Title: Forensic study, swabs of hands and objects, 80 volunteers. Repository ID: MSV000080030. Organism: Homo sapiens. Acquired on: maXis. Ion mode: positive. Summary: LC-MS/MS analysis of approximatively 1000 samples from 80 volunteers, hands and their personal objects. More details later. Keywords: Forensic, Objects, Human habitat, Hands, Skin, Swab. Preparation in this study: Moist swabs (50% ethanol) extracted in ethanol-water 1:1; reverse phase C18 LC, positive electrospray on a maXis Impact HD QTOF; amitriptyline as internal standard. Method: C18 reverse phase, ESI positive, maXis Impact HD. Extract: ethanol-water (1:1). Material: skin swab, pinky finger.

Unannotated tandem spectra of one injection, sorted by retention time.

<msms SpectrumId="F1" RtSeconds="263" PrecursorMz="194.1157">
<productMz>84.9552 92.9532 98.0345 111.1113 135.0408 152.0490 158.9974 163.0891 164.0654 171.0851 172.1058 172.9780 173.0904 194.1126</productMz>
<intensity>59 35 61 43 100 60 54 81 63 52 55 41 46 62</intensity>
</msms>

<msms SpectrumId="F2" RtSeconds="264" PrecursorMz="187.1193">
<productMz>97.0706 111.0024 113.0961 119.9818 123.0805 126.9925 127.9846 144.0009 163.1186 164.1088 181.1206 181.9574 183.1204 187.1183</productMz>
<intensity>8 7 7 7 7 8 7 7 15 7 10 10 10 100</intensity>
</msms>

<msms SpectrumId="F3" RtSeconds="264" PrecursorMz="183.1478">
<productMz>85.0598 97.9677 100.0028 101.0272 102.9645 138.1257 152.0755 157.1456 159.9654 161.0861 162.0072 165.1384 181.1111 183.1469</productMz>
<intensity>30 34 30 33 31 31 35 30 32 34 30 41 34 100</intensity>
</msms>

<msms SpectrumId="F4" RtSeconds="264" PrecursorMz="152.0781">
<productMz>107.0279 108.0360 117.9956 124.0107 128.0183 129.0641 131.9527 132.0646 134.9426 136.0648 138.0208 141.0716 147.0223 150.0798</productMz>
<intensity>30 34 9 24 30 35 9 35 23 36 16 100 28 35</intensity>
</msms>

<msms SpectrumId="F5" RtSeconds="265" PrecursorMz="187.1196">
<productMz>105.9755 126.0891 129.9758 141.9898 145.1199 146.1101 159.1805 163.1148 164.1266 165.1239 166.0396 174.1172 181.1217 187.1191</productMz>
<intensity>8 6 6 8 9 7 7 7 10 7 6 7 10 100</intensity>
</msms>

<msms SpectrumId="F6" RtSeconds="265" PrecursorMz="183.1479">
<productMz>96.0861 101.0851 106.1413 111.0464 125.9842 138.1246 139.1302 141.9662 144.0009 151.0458 156.1347 157.1396 165.1395 183.1466</productMz>
<intensity>43 44 48 38 35 83 65 39 43 45 69 39 60 100</intensity>
</msms>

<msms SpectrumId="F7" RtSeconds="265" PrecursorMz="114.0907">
<productMz>97.9224 114.0915</productMz>
<intensity>14 100</intensity>
</msms>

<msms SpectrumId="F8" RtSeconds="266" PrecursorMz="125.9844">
<productMz>83.0478 84.9589 102.9715 109.0943 110.9270 110.9731</productMz>
<intensity>50 100 43 40 26 36</intensity>
</msms>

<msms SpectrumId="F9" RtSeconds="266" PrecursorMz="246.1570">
<productMz>82.0270 83.0224 97.0608 103.0230 111.1113 132.9822 178.1139 187.1222 189.0452 205.0158 205.1334 211.1387 217.0723 222.0681</productMz>
<intensity>52 39 38 50 54 56 36 100 39 37 53 45 51 41</intensity>
</msms>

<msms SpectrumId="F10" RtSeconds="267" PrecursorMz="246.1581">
<productMz>124.0859 140.9967 150.9237 157.0285 161.1353 161.9817 187.0064 187.1212 191.0595 204.0643 205.0168 221.9881 229.1383</productMz>
<intensity>36 31 22 26 39 39 10 100 39 37 25 37 30</intensity>
</msms>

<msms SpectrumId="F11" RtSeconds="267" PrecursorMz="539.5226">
<productMz>295.1411 338.2386 339.9684 395.4734 435.1335 497.9631 498.4901 498.9862 499.5125 507.4812 507.5094 508.0096 509.9961 519.0074</productMz>
<intensity>48 39 37 70 36 40 100 55 36 41 73 54 67 83</intensity>
</msms>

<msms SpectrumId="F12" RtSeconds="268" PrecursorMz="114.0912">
<productMz>113.6422 114.0580 114.0908 114.4468</productMz>
<intensity>7 14 100 8</intensity>
</msms>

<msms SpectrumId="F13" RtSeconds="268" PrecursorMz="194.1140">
<productMz>87.0503 102.0468 117.0022 118.0949 119.0777 123.1158 133.0694 135.0419 153.1296 159.0001 167.0659 175.0708 175.1445 194.1132</productMz>
<intensity>43 36 50 36 5 49 42 20 42 28 54 50 41 100</intensity>
</msms>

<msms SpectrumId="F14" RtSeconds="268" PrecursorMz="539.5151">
<productMz>95.0115 249.9347 366.9766 374.9556 395.4842 442.9850 470.9261 498.4919 507.4984 510.0073 515.6260 519.0068 519.4836 519.5154</productMz>
<intensity>23 24 26 21 40 21 22 88 100 29 22 29 23 21</intensity>
</msms>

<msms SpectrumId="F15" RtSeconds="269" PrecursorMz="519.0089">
<productMz>229.9152 247.0862 250.9383 334.1356 335.0483 335.1829 401.2651 451.5152 455.0576 462.0045 498.4873 499.5215 507.5019 507.5687</productMz>
<intensity>39 38 38 34 37 39 42 36 39 39 47 36 100 34</intensity>
</msms>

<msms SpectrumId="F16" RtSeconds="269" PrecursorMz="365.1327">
<productMz>82.0238 116.0752 181.0657 189.0973 190.9607 202.1101 209.1274 241.0984 253.0557 275.1578 323.1375 337.1989 347.3080 365.1336</productMz>
<intensity>33 32 29 28 25 26 24 27 24 24 23 25 22 100</intensity>
</msms>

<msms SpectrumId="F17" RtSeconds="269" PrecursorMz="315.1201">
<productMz>93.0703 105.0313 137.0894 149.0598 157.0833 160.9991 186.0860 229.0752 230.1054 250.9225 251.0485 274.0905 274.9138 313.1213</productMz>
<intensity>50 45 53 100 59 57 60 42 57 58 58 50 55 49</intensity>
</msms>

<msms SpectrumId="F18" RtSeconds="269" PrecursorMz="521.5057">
<productMz>227.0579 239.0901 242.9137 248.9051 280.8488 327.3320 381.2369 395.4883 480.4908 496.8772 498.5001 500.6731 507.4969 507.9810</productMz>
<intensity>52 55 57 51 47 46 50 47 53 59 76 51 100 47</intensity>
</msms>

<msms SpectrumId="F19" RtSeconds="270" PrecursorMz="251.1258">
<productMz>101.0632 109.0986 133.9729 173.0070 181.0523 183.1313 191.0212 229.9879 244.0366 247.1894 247.9964 249.1152 249.1592 251.1253</productMz>
<intensity>55 47 55 33 41 42 52 52 42 67 41 40 51 100</intensity>
</msms>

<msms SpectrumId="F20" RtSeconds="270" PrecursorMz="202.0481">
<productMz>97.9894 124.8312 132.9823 143.9924 162.0100 169.1046 175.0814 175.1261 180.0587 183.0936 185.1544 186.9467 188.1118 199.0046</productMz>
<intensity>51 8 51 100 59 79 44 65 65 49 62 76 59 86</intensity>
</msms>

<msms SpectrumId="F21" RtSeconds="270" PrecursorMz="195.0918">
<productMz>86.0601 89.0604 135.0416 135.9629 136.0719 153.9697 172.0357 172.1191 173.0985 177.0227 184.0686 195.0887</productMz>
<intensity>42 67 69 67 58 53 64 99 79 56 97 100</intensity>
</msms>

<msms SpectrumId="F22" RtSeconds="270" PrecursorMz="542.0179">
<productMz>247.9244 271.9326 339.9698 386.4630 433.9445 498.4338 498.4939 498.5970 498.9816 507.4976 507.9967 508.5457 510.4894 519.5563</productMz>
<intensity>27 28 28 29 29 30 99 29 39 100 60 34 30 29</intensity>
</msms>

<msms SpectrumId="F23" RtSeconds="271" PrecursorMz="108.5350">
<productMz>95.0192 96.9512 97.9953 99.1301 106.9869</productMz>
<intensity>100 71 67 52 77</intensity>
</msms>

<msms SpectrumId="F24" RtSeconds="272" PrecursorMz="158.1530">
<productMz>93.0186 102.0893 129.0891 130.0643 138.0267 158.1514</productMz>
<intensity>22 21 24 24 27 100</intensity>
</msms>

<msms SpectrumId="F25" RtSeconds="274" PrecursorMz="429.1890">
<productMz>125.0979 132.9824 133.0705 239.0688 251.1086 265.0276 274.9932 277.1004 280.1299 289.0905 297.1633 326.2290 363.2582 366.1815</productMz>
<intensity>45 40 100 46 43 49 46 45 43 49 43 45 41 41</intensity>
</msms>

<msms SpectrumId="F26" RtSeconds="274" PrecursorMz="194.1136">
<productMz>97.9937 135.0432 136.0789 136.1207 150.9898 151.1144 152.9355 161.0623 169.9886 170.9554 176.9778 177.1233 182.0864 194.1160</productMz>
<intensity>56 53 50 48 65 59 37 44 44 43 43 61 57 100</intensity>
</msms>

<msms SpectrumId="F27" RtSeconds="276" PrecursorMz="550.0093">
<productMz>92.9897 115.9640 237.1115 243.0685 424.4721 451.4644 453.0158 489.1923 519.0116 526.9904 528.0245 530.4922 531.4994 538.4843</productMz>
<intensity>55 63 63 57 50 49 78 63 90 86 66 54 100 100</intensity>
</msms>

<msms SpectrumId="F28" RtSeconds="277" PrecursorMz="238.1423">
<productMz>89.0545 99.1121 110.9730 136.0762 136.1110 137.0938 171.0226 178.1230 179.1204 179.9889 216.0599 216.9286 224.7687 228.8191</productMz>
<intensity>34 24 26 35 31 25 42 100 29 23 30 36 30 31</intensity>
</msms>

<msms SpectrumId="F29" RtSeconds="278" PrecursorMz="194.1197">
<productMz>97.9853 109.0984 123.1134 133.0532 135.0389 138.0636 151.9730</productMz>
<intensity>92 100 44 87 87 71 59</intensity>
</msms>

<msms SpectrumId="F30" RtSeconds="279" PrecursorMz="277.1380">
<productMz>103.0474 155.0892 171.9368 188.9718 191.0901 194.9927 196.9099 201.1305 203.1060 204.0817 233.1401 241.0462 248.0060 252.9959</productMz>
<intensity>68 59 62 52 86 86 92 79 83 68 67 100 86 75</intensity>
</msms>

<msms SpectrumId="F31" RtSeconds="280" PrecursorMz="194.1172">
<productMz>95.0853 97.9915 100.0288 134.8827 135.0490 140.9993 152.0053 152.9528 155.0001 169.9796 173.0751 176.0851 176.9699 194.1153</productMz>
<intensity>56 51 46 60 39 45 48 44 44 36 64 43 57 100</intensity>
</msms>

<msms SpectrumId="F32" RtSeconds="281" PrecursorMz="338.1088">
<productMz>136.0535 158.0692 174.9843 218.0198 218.0404 223.0590 242.9325 257.0945 273.9230 277.1336 298.0105 301.2484 307.1390 323.2344</productMz>
<intensity>67 80 77 80 71 74 90 100 81 71 74 61 83 78</intensity>
</msms>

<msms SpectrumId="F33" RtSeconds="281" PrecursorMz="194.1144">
<productMz>97.9875 116.0089 130.0826 133.9355 135.0457 145.0120 159.0304 170.1066 175.1447 176.1142 177.0281 183.0750 187.0012 194.1165</productMz>
<intensity>22 23 22 19 14 31 16 28 23 11 28 5 30 100</intensity>
</msms>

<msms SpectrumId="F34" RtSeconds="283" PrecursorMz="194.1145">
<productMz>89.0584 133.0808 135.0511 151.9781 163.0638 171.9860 173.0461 194.1170</productMz>
<intensity>23 21 18 18 5 14 22 100</intensity>
</msms>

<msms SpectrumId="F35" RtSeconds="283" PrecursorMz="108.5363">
<productMz>89.5090 90.5275 97.5154 97.8848 98.5106</productMz>
<intensity>19 22 20 15 100</intensity>
</msms>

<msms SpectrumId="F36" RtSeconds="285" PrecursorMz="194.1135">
<productMz>89.0545 98.9735 121.0946 133.9258 135.0462 135.1155 136.0662 153.0235 153.1194 155.0812 170.9808 181.1320 182.0804 184.0896</productMz>
<intensity>85 76 80 70 80 70 76 80 65 62 69 100 69 77</intensity>
</msms>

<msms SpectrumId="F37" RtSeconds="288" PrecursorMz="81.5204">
<productMz>79.0174</productMz>
<intensity>100</intensity>
</msms>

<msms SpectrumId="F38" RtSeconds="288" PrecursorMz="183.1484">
<productMz>84.9609 97.9678 98.9619 98.9758 99.9849 113.0941 116.0024 125.9888 141.9568 143.9962 156.1341 159.9667 162.0173 183.1447</productMz>
<intensity>30 27 24 18 25 26 26 35 21 22 100 27 30 52</intensity>
</msms>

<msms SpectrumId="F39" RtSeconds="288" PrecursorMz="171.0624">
<productMz>92.0281 101.1172 113.0539 113.1314 113.1533 125.1378 125.9709 129.0867 142.0444 150.0098 153.1199 154.0165 155.0742 171.0637</productMz>
<intensity>63 57 60 100 42 47 54 52 35 36 48 53 49 33</intensity>
</msms>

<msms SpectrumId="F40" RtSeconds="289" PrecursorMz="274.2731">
<productMz>82.0265 99.0825 104.0525 105.0540 160.9915 185.0218 194.9701 215.1265 217.0168 241.9942 251.9879 253.0019 256.2607 274.2703</productMz>
<intensity>35 36 33 62 31 30 40 50 47 32 38 37 48 100</intensity>
</msms>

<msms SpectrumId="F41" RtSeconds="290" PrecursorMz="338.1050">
<productMz>81.0706 95.0832 127.1314 138.1364 206.8882 225.1119 228.0113 235.1351 290.0272 291.2133 292.9017 292.9886 315.0518 338.1057</productMz>
<intensity>38 52 37 45 47 38 50 40 48 41 55 40 38 100</intensity>
</msms>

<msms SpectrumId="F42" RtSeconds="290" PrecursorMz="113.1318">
<productMz>81.7180 88.5601 89.0002 100.5183 101.5252 109.5266</productMz>
<intensity>62 66 80 62 64 100</intensity>
</msms>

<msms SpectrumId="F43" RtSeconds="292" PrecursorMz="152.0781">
<productMz>97.9834 117.0452 118.0409 129.0535 132.0121 133.1680 135.0372 138.0219 138.0659 147.0295</productMz>
<intensity>40 54 42 100 15 19 42 40 73 48</intensity>
</msms>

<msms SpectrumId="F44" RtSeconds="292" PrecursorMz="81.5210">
<productMz>79.0165</productMz>
<intensity>100</intensity>
</msms>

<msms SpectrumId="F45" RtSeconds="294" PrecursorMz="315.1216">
<productMz>149.0624 150.0617 178.9826 181.1191 197.1105 209.9619 213.0379 231.0471 232.9304 234.8366 256.1228 267.1544 278.1866 280.2660</productMz>
<intensity>100 36 21 35 18 20 31 19 20 25 16 20 29 18</intensity>
</msms>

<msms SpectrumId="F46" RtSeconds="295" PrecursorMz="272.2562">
<productMz>99.0469 133.0634 207.0625 216.2559 225.0611 233.0728 235.0253 242.9599 248.0024 254.2471 255.2422 256.0431 256.2658 266.9269</productMz>
<intensity>49 58 52 33 75 59 39 58 49 100 83 46 52 32</intensity>
</msms>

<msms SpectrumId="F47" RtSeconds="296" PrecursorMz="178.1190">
<productMz>117.0301 120.0471 135.1111 139.9247 157.8815 178.1227</productMz>
<intensity>14 6 25 16 7 100</intensity>
</msms>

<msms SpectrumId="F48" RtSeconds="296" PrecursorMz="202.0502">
<productMz>115.0771 116.0387 132.9730 141.0250 141.0722 141.9732 143.9985 160.9284 162.0078 178.9904 180.0115 180.0985 188.0952 191.0540</productMz>
<intensity>66 82 73 67 54 60 67 65 73 60 53 16 100 72</intensity>
</msms>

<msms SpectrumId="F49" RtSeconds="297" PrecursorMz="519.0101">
<productMz>167.0915 196.0736 202.1011 271.8044 297.0497 309.0959 385.0069 427.1423 434.1635 476.9716 507.5057 508.4779 510.0166 516.4972</productMz>
<intensity>56 67 59 74 57 58 57 58 55 62 100 59 74 63</intensity>
</msms>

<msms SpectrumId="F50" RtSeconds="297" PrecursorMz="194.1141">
<productMz>83.0731 109.0611 109.1005 128.9850 135.0447 143.9960 151.9706 157.0209 169.9844 177.0198 189.9975 192.1136</productMz>
<intensity>28 69 57 47 40 71 30 59 44 60 41 100</intensity>
</msms>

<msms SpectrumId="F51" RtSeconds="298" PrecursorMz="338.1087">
<productMz>87.0457 255.9413 258.1819 273.2154 279.2317 295.1648 297.1025 299.1467 309.1203 313.2125 316.9988 317.1935 338.1084</productMz>
<intensity>77 73 19 67 77 84 77 73 94 63 100 73 59</intensity>
</msms>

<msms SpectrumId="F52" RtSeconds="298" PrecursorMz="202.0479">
<productMz>97.9440 132.1262 144.0016 155.9764 159.9438 161.0898 162.0120 162.9216 163.0053 175.9977 178.0475 178.9877 180.0184 202.0441</productMz>
<intensity>52 43 44 34 61 33 100 38 37 37 34 58 39 81</intensity>
</msms>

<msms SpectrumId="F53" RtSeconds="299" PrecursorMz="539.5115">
<productMz>151.0236 297.2345 318.9162 337.1030 451.4955 461.0940 498.4903 498.6635 499.0009 507.4908 508.0123 508.4684 509.9998 518.9985</productMz>
<intensity>30 28 29 31 35 33 50 31 29 100 34 34 45 29</intensity>
</msms>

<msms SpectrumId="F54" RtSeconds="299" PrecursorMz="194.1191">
<productMz>89.0564 133.9650 135.0406 135.8467 136.0701 149.0125 157.0108 172.0953 172.9733 173.0380 174.0882 176.0872 178.9849 194.1174</productMz>
<intensity>26 27 38 35 58 28 26 31 26 29 22 26 26 100</intensity>
</msms>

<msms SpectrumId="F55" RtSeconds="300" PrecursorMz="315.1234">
<productMz>105.0361 149.0640 150.0613 169.0732 171.0537 176.9694 178.0606 215.0238 217.1599 239.1050 246.0650 254.9657 273.0805 273.9945</productMz>
<intensity>50 89 100 45 48 49 46 40 47 43 45 45 40 42</intensity>
</msms>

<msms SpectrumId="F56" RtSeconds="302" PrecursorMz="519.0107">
<productMz>131.0841 175.0286 254.9565 364.2586 395.4800 433.0500 437.0970 457.5074 475.1370 497.4884 498.4948 507.4833 509.9962 510.0885</productMz>
<intensity>48 51 50 64 55 51 54 70 50 67 100 56 68 50</intensity>
</msms>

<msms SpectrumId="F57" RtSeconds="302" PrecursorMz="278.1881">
<productMz>81.0688 102.9786 115.0814 117.0688 124.1546 157.0284 189.9647 191.0815 207.0512 226.8211 229.9937 231.1467 233.1306 235.1960</productMz>
<intensity>62 58 54 100 75 56 55 66 54 60 53 61 57 58</intensity>
</msms>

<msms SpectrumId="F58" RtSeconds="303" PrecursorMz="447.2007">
<productMz>129.0544 133.0644 134.0664 147.0659 151.0778 234.0881 261.0331 275.2043 297.1321 299.1646 309.0511 337.1135 422.0965 429.1877</productMz>
<intensity>23 100 20 19 21 20 19 20 42 19 20 21 20 22</intensity>
</msms>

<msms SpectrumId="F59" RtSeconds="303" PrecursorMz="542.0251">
<productMz>95.0097 203.0833 255.1284 395.4849 441.0508 451.4929 464.0198 464.1740 498.5091 498.9977 507.5031 507.9876 519.5251 530.5114</productMz>
<intensity>26 29 29 78 38 27 29 34 100 44 78 46 29 28</intensity>
</msms>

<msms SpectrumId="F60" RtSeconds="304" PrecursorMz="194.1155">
<productMz>89.0603 116.0045 117.0839 133.9629 150.0507 151.9585 164.0222 165.0907 169.9534 169.9923 194.1136</productMz>
<intensity>24 20 22 18 23 15 24 8 19 12 100</intensity>
</msms>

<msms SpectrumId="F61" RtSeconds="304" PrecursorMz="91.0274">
<productMz>79.0170 79.0678 88.0233</productMz>
<intensity>24 7 100</intensity>
</msms>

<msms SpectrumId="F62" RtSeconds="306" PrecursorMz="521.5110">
<productMz>92.0071 167.1044 261.1002 319.1191 323.9777 325.0126 339.1872 353.1151 383.1332 498.4871 498.9707 499.0018 507.4863 507.5261</productMz>
<intensity>70 62 50 55 50 50 48 53 50 78 69 49 100 54</intensity>
</msms>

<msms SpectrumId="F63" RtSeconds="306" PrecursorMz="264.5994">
<productMz>103.0714 105.0723 124.9911 133.0630 144.0129 144.9902 150.9628 198.9568 226.0793 227.0967 244.0848 245.0872 253.1031 256.1451</productMz>
<intensity>30 50 43 100 35 30 34 45 36 30 44 36 42 42</intensity>
</msms>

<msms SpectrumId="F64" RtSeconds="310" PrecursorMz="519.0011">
<productMz>150.9625 256.9534 290.0640 311.1926 328.9734 335.0914 395.1041 438.1361 498.4959 499.4629 507.4852 507.9934 516.5148 517.0435</productMz>
<intensity>35 30 31 35 37 40 35 31 100 39 75 43 31 43</intensity>
</msms>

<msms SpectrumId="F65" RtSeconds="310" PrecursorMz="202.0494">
<productMz>87.0456 99.0448 131.9708 140.1504 141.9376 157.1453 162.0043 169.0137 171.1188 174.0488 180.0130 184.0871 192.0663 202.0477</productMz>
<intensity>51 37 32 27 41 47 100 37 56 26 32 44 17 38</intensity>
</msms>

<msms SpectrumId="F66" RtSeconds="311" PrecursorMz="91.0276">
<productMz>79.0177 79.8953 88.0227 89.0283</productMz>
<intensity>100 14 47 51</intensity>
</msms>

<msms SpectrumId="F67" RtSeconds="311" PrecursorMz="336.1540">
<productMz>123.1156 124.1101 136.0483 137.0542 138.0500 222.1686 236.9398 267.1541 292.1125 318.3024 319.1293 319.2927 320.9857 321.1959</productMz>
<intensity>39 48 100 45 47 22 23 22 27 26 24 24 22 26</intensity>
</msms>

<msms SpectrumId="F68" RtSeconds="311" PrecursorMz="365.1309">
<productMz>82.0309 82.9481 123.1156 173.1479 240.1636 246.1212 302.1453 309.0816 312.2596 314.0290 320.9857 327.1228 347.2927 363.3179</productMz>
<intensity>100 79 67 70 68 79 70 66 64 86 66 66 79 67</intensity>
</msms>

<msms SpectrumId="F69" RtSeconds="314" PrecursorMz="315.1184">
<productMz>102.9322 105.0302 109.1006 149.0600 150.0551 235.0834 239.0408 242.1830 243.0499 250.9382 263.2439 274.1233 285.0519 303.0172</productMz>
<intensity>57 58 67 100 55 46 69 54 48 46 59 49 55 58</intensity>
</msms>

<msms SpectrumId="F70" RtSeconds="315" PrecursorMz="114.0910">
<productMz>79.0519 95.0754 102.0347 114.0930</productMz>
<intensity>13 9 11 100</intensity>
</msms>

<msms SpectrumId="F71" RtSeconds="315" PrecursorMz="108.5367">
<productMz>97.5177 98.0172 98.5099</productMz>
<intensity>100 44 97</intensity>
</msms>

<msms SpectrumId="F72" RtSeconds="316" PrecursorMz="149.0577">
<productMz>80.9418 90.9784 131.9322 132.0041 149.0567</productMz>
<intensity>45 39 61 100 63</intensity>
</msms>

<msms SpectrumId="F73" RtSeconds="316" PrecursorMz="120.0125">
<productMz>79.0201 84.9553 96.9903 97.0295 106.0206 120.0092</productMz>
<intensity>51 36 22 40 45 100</intensity>
</msms>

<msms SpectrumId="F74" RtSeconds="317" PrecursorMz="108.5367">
<productMz>86.9994 97.0258 98.0149</productMz>
<intensity>67 100 77</intensity>
</msms>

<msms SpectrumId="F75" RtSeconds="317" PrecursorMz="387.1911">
<productMz>175.0151 202.1069 215.9376 227.0466 231.0753 249.0849 275.3194 283.0618 331.1283 331.1792 331.2313 332.1361 333.1951 387.1908</productMz>
<intensity>50 29 25 23 33 30 29 31 50 37 30 24 23 100</intensity>
</msms>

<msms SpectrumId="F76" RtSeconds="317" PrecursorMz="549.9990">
<productMz>150.9750 199.0690 258.9653 274.9468 298.1714 308.9598 385.9712 442.4791 471.4957 519.0056 528.0319 528.5040 531.0419 540.5032</productMz>
<intensity>55 49 49 45 52 47 65 58 47 100 50 60 46 48</intensity>
</msms>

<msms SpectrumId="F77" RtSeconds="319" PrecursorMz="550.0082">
<productMz>123.0409 141.0016 213.0293 248.1969 250.9133 361.0035 383.1024 442.5087 452.0098 509.9920 519.0057 527.0002 528.0070 543.9418</productMz>
<intensity>30 30 33 37 32 44 39 33 36 31 100 61 47 31</intensity>
</msms>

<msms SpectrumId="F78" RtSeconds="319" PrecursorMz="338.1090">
<productMz>114.0920 123.1181 195.0203 198.7692 199.1225 235.2116 255.0425 260.0960 261.0972 263.0667 266.9922 291.0440 320.3102 329.2014</productMz>
<intensity>68 63 58 100 82 74 66 83 60 57 79 86 62 75</intensity>
</msms>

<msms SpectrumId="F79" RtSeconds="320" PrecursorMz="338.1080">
<productMz>81.0724 129.0799 155.1064 183.8232 248.0871 265.1276 273.1007 287.1063 291.1353 295.1823 311.1861 317.1195 320.1890 328.6820</productMz>
<intensity>88 76 62 55 59 56 60 69 54 68 55 100 64 63</intensity>
</msms>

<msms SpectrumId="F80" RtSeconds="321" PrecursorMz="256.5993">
<productMz>98.9697 101.0590 135.0784 141.0415 146.9991 160.8829 178.0591 200.0798 234.0905 236.0805 236.1024 244.0792 245.0919 254.1007</productMz>
<intensity>22 25 100 23 22 22 38 23 23 61 27 25 49 25</intensity>
</msms>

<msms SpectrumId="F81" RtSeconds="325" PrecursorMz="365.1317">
<productMz>183.0156 221.1021 273.1304 289.0479 317.1904 321.1859 321.2144 325.9847 331.4015 335.2122 336.9688 337.8926 362.2509 363.3111</productMz>
<intensity>73 100 63 69 70 72 82 69 99 75 100 64 73 81</intensity>
</msms>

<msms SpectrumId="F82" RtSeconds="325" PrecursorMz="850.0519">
<productMz>233.9113 250.9255 370.0597 437.1922 437.2382 451.9585 483.1695 563.9804 623.3176 675.9684 687.3575 807.9987 809.0071 815.2209</productMz>
<intensity>26 25 28 25 30 25 27 26 25 28 28 100 27 29</intensity>
</msms>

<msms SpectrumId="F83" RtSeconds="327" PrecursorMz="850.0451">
<productMz>175.9793 195.7953 227.9391 245.9311 291.1927 355.9557 379.0312 401.9460 437.1942 472.0394 710.0776 808.0062 809.0040 823.0608</productMz>
<intensity>15 16 13 13 14 15 15 13 24 15 17 100 17 14</intensity>
</msms>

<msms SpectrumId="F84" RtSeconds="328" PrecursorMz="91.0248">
<productMz>77.5182 79.0219 82.7058 88.0246 88.5265</productMz>
<intensity>36 43 19 100 32</intensity>
</msms>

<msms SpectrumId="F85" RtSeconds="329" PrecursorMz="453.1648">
<productMz>224.0485 267.0863 295.1994 299.1918 313.1953 331.9880 369.2574 376.9986 379.4574 385.1048 393.2341 413.2661 451.1436 453.1590</productMz>
<intensity>49 53 68 42 48 57 49 53 58 48 47 100 51 86</intensity>
</msms>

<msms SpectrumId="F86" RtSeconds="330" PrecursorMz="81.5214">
<productMz>79.0175</productMz>
<intensity>100</intensity>
</msms>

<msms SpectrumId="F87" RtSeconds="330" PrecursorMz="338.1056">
<productMz>98.9757 105.0302 157.0111 176.0718 185.8123 190.0882 196.9460 215.1438 224.0426 279.0062 306.9679 311.1897 319.1867 319.3146</productMz>
<intensity>76 51 59 56 100 49 61 55 52 61 97 55 50 64</intensity>
</msms>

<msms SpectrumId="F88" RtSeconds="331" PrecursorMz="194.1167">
<productMz>107.0485 109.1172 115.9809 117.0990 123.0386 131.9482 151.9818 163.0461 166.9066 170.9813 176.0243 179.0863</productMz>
<intensity>91 71 43 75 76 78 100 76 8 67 64 45</intensity>
</msms>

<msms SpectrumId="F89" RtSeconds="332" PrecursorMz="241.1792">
<productMz>97.1059 97.9992 125.9865 173.0514 179.1262 196.9711 207.1285 214.1128 220.0083 223.1241 230.1627 237.1085</productMz>
<intensity>75 100 74 63 86 83 69 51 65 48 71 80</intensity>
</msms>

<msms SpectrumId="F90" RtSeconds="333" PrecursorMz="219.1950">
<productMz>83.0841 101.0935 107.0712 115.9831 116.9829 118.9650 145.0692 145.1215 163.1306 187.1369 195.0593 203.0377 203.1114 207.0627</productMz>
<intensity>47 62 63 56 78 50 55 94 100 64 59 60 64 66</intensity>
</msms>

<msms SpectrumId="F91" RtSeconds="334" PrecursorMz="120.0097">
<productMz>84.9608 88.0203 93.0741 117.0258 120.0112</productMz>
<intensity>79 30 55 55 100</intensity>
</msms>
